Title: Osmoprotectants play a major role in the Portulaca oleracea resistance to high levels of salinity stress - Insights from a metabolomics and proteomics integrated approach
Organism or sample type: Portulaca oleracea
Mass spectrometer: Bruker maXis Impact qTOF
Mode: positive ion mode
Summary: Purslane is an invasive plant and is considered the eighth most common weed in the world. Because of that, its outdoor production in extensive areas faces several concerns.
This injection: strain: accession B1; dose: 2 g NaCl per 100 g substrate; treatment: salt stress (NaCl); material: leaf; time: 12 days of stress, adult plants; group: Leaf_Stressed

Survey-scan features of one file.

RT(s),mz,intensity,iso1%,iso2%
921,638.682,1.7e3,-,-
922,722.517,1.1e3,-,-
922,361.028,8.5e2,-,-
923,877.718,1.4e3,-,-
923,482.406,1.0e3,-,-
923,868.122,8.8e2,-,-
923,290.183,8.2e2,-,-
923,855.622,8.0e2,-,-
923,461.363,1.6e3,-,-
923,873.765,9.9e2,-,-
923,700.508,9.6e2,-,-
923,378.900,8.3e2,-,-
924,836.273,9.2e2,-,-
925,874.633,9.2e2,-,-
926,838.601,8.7e2,-,-
926,491.839,8.4e2,-,-
926,308.193,8.2e2,-,-
926,739.537,8.1e2,-,-
927,818.724,9.4e2,-,-
927,832.743,9.4e2,-,-
928,781.059,9.6e2,-,-
928,897.143,8.1e2,-,-
929,549.407,1.0e3,-,-
929,664.466,8.2e2,-,-
930,919.706,1.6e3,-,-
930,806.724,8.9e2,-,-
931,902.730,2.0e3,-,-
931,344.229,8.6e2,-,-
931,683.654,8.2e2,-,-
932,801.749,8.9e2,-,-
933,388.255,9.2e2,-,-
933,903.734,9.6e2,-,-
934,687.606,1.2e3,69,-
934,523.864,8.4e2,-,-
934,659.616,1.6e3,-,-
934,720.190,1.1e3,-,-
934,1042.828,1.0e3,-,-
935,1038.877,1.2e3,-,-
936,679.543,9.8e2,-,-
936,424.897,8.1e2,-,-
936,796.792,1.8e3,-,-
936,896.642,1.1e3,-,-
937,984.205,9.3e2,-,-
937,1037.874,2.2e3,-,-
937,815.651,1.4e3,-,-
937,703.580,1.3e3,49,-
938,682.651,1.5e3,-,-
938,759.221,1.3e3,-,-
938,549.559,9.9e2,-,-
938,797.796,1.2e3,-,-
939,795.726,1.3e3,-,-
939,436.278,1.3e3,-,-
939,641.587,1.2e3,-,-
939,722.516,8.5e2,-,-
939,720.190,9.1e2,76,-
939,799.678,8.8e2,-,-
939,816.654,8.0e2,-,-
940,1057.802,8.9e2,-,-
940,299.259,8.3e2,-,-
940,509.850,8.0e2,-,-
940,809.579,1.0e3,-,-
940,441.298,8.4e2,-,-
941,782.646,1.1e3,-,-
941,780.558,1.0e3,-,-
941,361.028,9.7e2,-,-
941,794.723,2.0e3,-,-
941,663.455,1.5e3,-,-
941,1041.825,9.6e2,-,-
941,300.896,8.3e2,-,-
942,642.470,1.0e3,-,-
942,306.894,9.2e2,-,-
942,367.113,1.2e3,-,-
942,838.600,9.9e2,-,-
942,768.707,8.6e2,-,-
942,661.814,8.4e2,78,-
943,353.269,9.0e2,-,-
943,395.368,1.7e3,-,-
943,758.888,1.0e3,-,-
943,836.612,8.6e2,-,-
944,304.897,1.0e3,-,-
944,867.621,1.0e3,-,-
944,752.038,8.8e2,-,-
944,825.696,8.6e2,-,-
944,473.830,1.1e3,-,-
944,783.727,1.1e3,-,-
944,817.721,1.0e3,-,-
944,308.194,9.8e2,-,-
944,531.854,9.0e2,-,-
945,932.866,1.9e3,-,-
945,797.580,9.5e2,90,-
945,523.865,8.8e2,-,-
945,902.730,1.4e3,-,-
945,654.332,8.2e2,-,-
946,919.706,1.3e3,-,-
946,841.669,1.1e3,-,-
946,839.101,9.8e2,-,-
947,535.545,9.0e2,-,-
947,971.783,1.2e3,80,-
947,988.926,8.4e2,-,-
948,901.727,2.1e3,-,-
948,1071.269,9.8e2,-,-
948,953.795,1.3e3,72,-
948,639.527,1.1e3,-,-
948,304.895,1.1e3,-,-
948,356.909,9.6e2,-,-
948,1521.976,8.1e2,-,-
949,933.869,1.5e3,-,-
949,505.854,9.2e2,-,-
949,955.185,9.2e2,-,-
950,700.604,1.2e3,-,-
950,719.855,9.2e2,-,-
950,829.670,9.2e2,-,-
950,926.166,8.2e2,-,-
951,988.761,1.5e3,-,-
951,664.464,1.1e3,-,-
951,937.821,9.4e2,-,-
952,708.668,9.2e2,62,-
952,925.663,1.1e3,-,-
952,433.332,8.3e2,-,-
953,820.741,1.8e3,-,-
953,777.896,9.7e2,-,-
953,989.763,9.0e2,-,-
953,894.315,8.8e2,-,-
953,615.606,1.0e3,-,-
953,729.596,1.0e3,-,-
954,713.621,8.2e2,-,-
954,631.581,9.8e2,-,-
954,388.254,9.1e2,-,-
954,1012.727,8.3e2,-,-
955,367.114,1.0e3,-,-
956,884.770,9.4e2,-,-
956,867.622,9.7e2,-,-
956,875.305,8.4e2,-,-
957,797.580,9.4e2,-,-
958,410.387,1.5e3,-,-
958,805.597,1.0e3,-,-
958,794.685,1.1e3,-,-
958,368.426,1.0e3,-,-
958,868.122,8.7e2,-,-
958,523.865,8.6e2,-,-
959,593.624,2.1e3,-,-
959,821.747,2.0e3,-,-
959,839.601,9.6e2,-,-
959,1521.966,9.6e2,-,-
959,398.388,8.9e2,-,-
959,424.364,8.1e2,-,-
959,339.346,1.3e3,-,-
959,395.295,9.3e2,-,-
960,783.728,1.2e3,-,-
960,353.249,1.1e3,-,-
960,988.928,8.3e2,-,-
961,610.650,1.9e3,51,-
961,768.351,9.5e2,-,-
961,531.419,8.2e2,-,-
961,458.262,8.2e2,-,-
961,808.740,2.1e3,-,-
961,782.724,1.5e3,-,-
961,806.612,1.2e3,-,-
961,1313.043,8.6e2,-,-
962,808.697,1.2e3,-,-
962,822.677,1.2e3,69,-
962,765.617,8.3e2,-,-
962,821.585,1.8e3,73,-
962,767.352,1.2e3,-,-
962,767.498,1.2e3,-,-
962,594.628,1.1e3,-,-
962,855.625,9.6e2,-,-
962,599.557,8.4e2,-,-
963,883.729,1.0e3,-,-
963,667.545,9.2e2,-,-
963,800.657,2.2e3,54,-
963,778.566,8.6e2,-,-
963,959.886,8.6e2,-,-
963,465.448,8.3e2,-,-
963,285.184,8.1e2,-,-
964,327.232,9.1e2,-,-
964,805.607,1.7e3,-,-
964,522.598,1.1e3,-,-
964,421.312,9.2e2,-,-
964,777.900,8.2e2,-,-
965,369.352,1.6e3,-,-
965,327.304,8.7e2,-,-
965,809.743,1.5e3,-,-
965,858.809,1.3e3,59,-
965,1314.048,9.5e2,72,-
965,1012.727,8.2e2,-,-
966,661.814,8.8e2,-,-
966,805.591,1.4e3,-,-
966,758.886,1.2e3,-,-
966,863.691,9.2e2,-,-
967,958.881,1.1e3,-,-
967,797.582,8.4e2,81,-
967,851.711,1.8e3,60,-
967,885.675,1.6e3,72,-
967,367.114,1.1e3,-,-
967,983.705,9.0e2,-,-
967,563.575,8.8e2,-,-
967,864.696,8.3e2,-,-
967,780.559,8.3e2,-,-
968,901.648,1.5e3,-,-
